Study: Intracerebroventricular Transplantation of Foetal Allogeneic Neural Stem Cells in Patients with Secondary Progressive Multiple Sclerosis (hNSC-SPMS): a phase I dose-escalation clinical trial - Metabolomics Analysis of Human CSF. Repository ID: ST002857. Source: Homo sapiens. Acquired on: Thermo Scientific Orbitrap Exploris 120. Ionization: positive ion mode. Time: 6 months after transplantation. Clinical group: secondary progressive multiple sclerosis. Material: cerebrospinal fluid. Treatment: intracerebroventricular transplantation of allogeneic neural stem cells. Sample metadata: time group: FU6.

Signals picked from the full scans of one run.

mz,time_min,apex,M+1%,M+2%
115.0755,1.79,1.6e5,-,-
159.0418,1.79,1.5e5,-,-
222.0452,1.79,1.3e5,-,-
595.3205,1.79,8.8e4,-,-
138.5286,1.79,7.4e4,-,-
327.2531,1.79,7.2e4,-,-
200.0703,1.79,8.2e5,-,-
172.1100,1.79,6.6e5,-,-
285.1232,1.79,6.4e5,27,-
143.0401,1.79,6.2e5,-,-
267.1503,1.79,6.1e5,-,-
188.5514,1.79,5.9e5,-,-
182.0974,1.79,5.8e5,16,-
431.1146,1.79,5.7e5,-,-
143.5386,1.79,5.5e5,-,-
197.5740,1.79,5.3e5,-,-
190.0864,1.79,5.2e5,-,-
282.6214,1.79,4.8e5,-,-
201.5696,1.79,4.4e5,-,-
199.5715,1.79,4.3e5,-,-
395.1379,1.79,4.2e5,-,-
440.1358,1.79,4.0e5,-,-
349.1835,1.79,3.9e5,-,-
431.1879,1.79,3.9e5,-,-
344.2281,1.79,3.9e5,-,-
146.5354,1.79,3.5e5,-,-
312.0409,1.79,3.0e5,-,-
142.0399,1.79,2.9e5,-,-
147.5339,1.79,2.9e5,-,-
295.1289,1.79,2.8e5,-,-
206.0946,1.79,2.6e5,-,-
261.0088,1.79,2.5e5,-,-
158.0434,1.79,2.5e5,-,-
144.0374,1.79,2.2e5,-,-
261.0823,1.79,2.2e5,-,-
144.5363,1.79,2.2e5,-,-
593.1581,1.79,2.0e5,-,-
279.0354,1.79,2.0e5,-,-
153.5479,1.79,1.9e5,-,-
162.5539,1.79,1.9e5,-,-
148.5332,1.79,1.8e5,-,-
158.0964,1.79,1.5e5,-,-
279.0315,1.79,1.1e5,-,-
244.2021,1.79,1.0e5,-,-
344.2149,1.79,7.9e4,-,-
235.2056,1.79,7.7e4,-,-
118.0501,1.79,7.5e4,-,-
110.0603,1.80,3.0e5,-,-
299.2581,1.80,2.5e5,-,-
297.2425,1.80,2.1e5,-,-
144.5252,1.80,1.7e5,-,-
253.2162,1.80,1.7e5,-,-
83.0605,1.80,1.4e5,-,-
76.0394,1.80,1.2e5,-,-
124.0394,1.80,1.2e5,-,-
87.0918,1.80,1.1e5,-,-
136.0618,1.80,1.1e5,-,-
160.0966,1.80,6.9e4,-,-
121.9663,1.80,6.1e5,-,-
110.5218,1.80,4.1e5,-,-
388.2543,1.80,3.7e5,-,-
393.2096,1.80,1.9e5,-,-
272.2301,1.80,1.3e5,-,-
143.1068,1.80,1.2e5,-,-
84.0809,1.80,1.2e5,-,-
173.0808,1.80,8.1e4,-,-
187.0966,1.80,6.7e4,-,-
180.0995,1.81,5.0e5,-,-
838.9208,1.81,1.3e5,-,-
225.1096,1.81,1.1e5,-,-
73.5318,1.81,8.1e4,-,-
139.9880,1.81,7.0e4,-,-
955.3354,1.81,8.1e5,-,-
890.4467,1.81,8.0e5,-,-
955.1927,1.81,7.1e5,-,-
836.1069,1.81,7.1e5,-,-
786.8071,1.81,6.8e5,-,-
891.3798,1.81,6.8e5,153,-
955.4067,1.81,6.7e5,32,-
834.8576,1.81,6.7e5,-,-
954.1927,1.81,6.6e5,-,-
891.7807,1.81,6.4e5,-,-
835.7309,1.81,6.3e5,60,-
890.5142,1.81,6.2e5,-,-
954.0500,1.81,6.2e5,-,-
953.9790,1.81,6.2e5,93,-
890.3134,1.81,5.5e5,81,-
836.1691,1.81,5.5e5,-,-
955.4785,1.81,5.5e5,40,-
786.7479,1.81,5.4e5,-,-
891.8473,1.81,5.2e5,-,-
835.7942,1.81,5.0e5,-,-
834.7323,1.81,4.7e5,-,-
890.7128,1.81,4.4e5,-,-
786.8654,1.81,4.4e5,-,-
786.9835,1.81,4.3e5,-,-
786.6893,1.81,4.0e5,25,-
954.3359,1.81,3.4e5,95,-
953.9075,1.81,3.4e5,92,-
891.9147,1.81,3.3e5,-,-
